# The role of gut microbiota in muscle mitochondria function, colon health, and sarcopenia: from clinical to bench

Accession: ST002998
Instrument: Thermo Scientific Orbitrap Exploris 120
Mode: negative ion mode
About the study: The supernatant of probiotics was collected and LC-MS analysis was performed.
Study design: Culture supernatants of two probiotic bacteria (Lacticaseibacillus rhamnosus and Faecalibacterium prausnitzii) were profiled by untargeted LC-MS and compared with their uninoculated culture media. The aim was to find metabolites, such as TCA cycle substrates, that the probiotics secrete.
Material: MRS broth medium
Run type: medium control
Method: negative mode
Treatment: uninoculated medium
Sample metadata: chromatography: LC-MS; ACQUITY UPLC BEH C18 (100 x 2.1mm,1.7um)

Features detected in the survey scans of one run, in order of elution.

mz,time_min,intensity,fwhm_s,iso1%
256.2,0.13,1.1e5,6,-
283.3,0.16,3.8e5,8,23
666.1,0.22,1.1e6,3,50
377.1,0.23,1.5e6,2,-
231.0,0.23,7.1e5,3,-
489.3,0.23,6.5e5,3,-
285.1,0.23,3.9e5,3,-
291.1,0.23,2.9e5,3,-
349.2,0.23,2.4e5,4,-
693.1,0.23,9.7e4,4,-
309.2,0.24,1.4e6,3,-
226.0,0.24,1.4e6,3,-
293.0,0.24,8.0e5,3,-
353.2,0.24,7.2e5,3,-
465.3,0.24,3.0e5,3,-
474.3,0.24,2.6e5,3,-
107.0,0.24,2.4e5,4,-
367.2,0.24,2.1e5,3,-
303.1,0.24,1.6e5,5,-
407.2,0.26,6.9e5,3,-
337.2,0.26,6.5e5,3,-
393.2,0.26,5.9e5,2,25
183.0,0.26,5.7e5,3,-
250.1,0.26,5.3e5,3,-
323.1,0.26,5.1e5,3,-
249.2,0.26,4.6e5,2,-
230.0,0.26,4.5e5,3,-
421.2,0.26,4.3e5,4,24
235.0,0.26,3.6e5,3,-
397.2,0.26,3.4e5,3,-
229.0,0.26,2.8e5,3,-
289.0,0.26,2.6e5,5,-
485.3,0.26,2.2e5,3,-
162.9,0.26,2.1e5,3,-
379.2,0.26,1.9e5,3,-
665.4,0.26,1.9e5,3,-
409.2,0.26,1.9e5,3,-
365.2,0.26,1.7e5,5,-
160.9,0.26,1.6e5,2,-
410.2,0.26,1.5e5,2,-
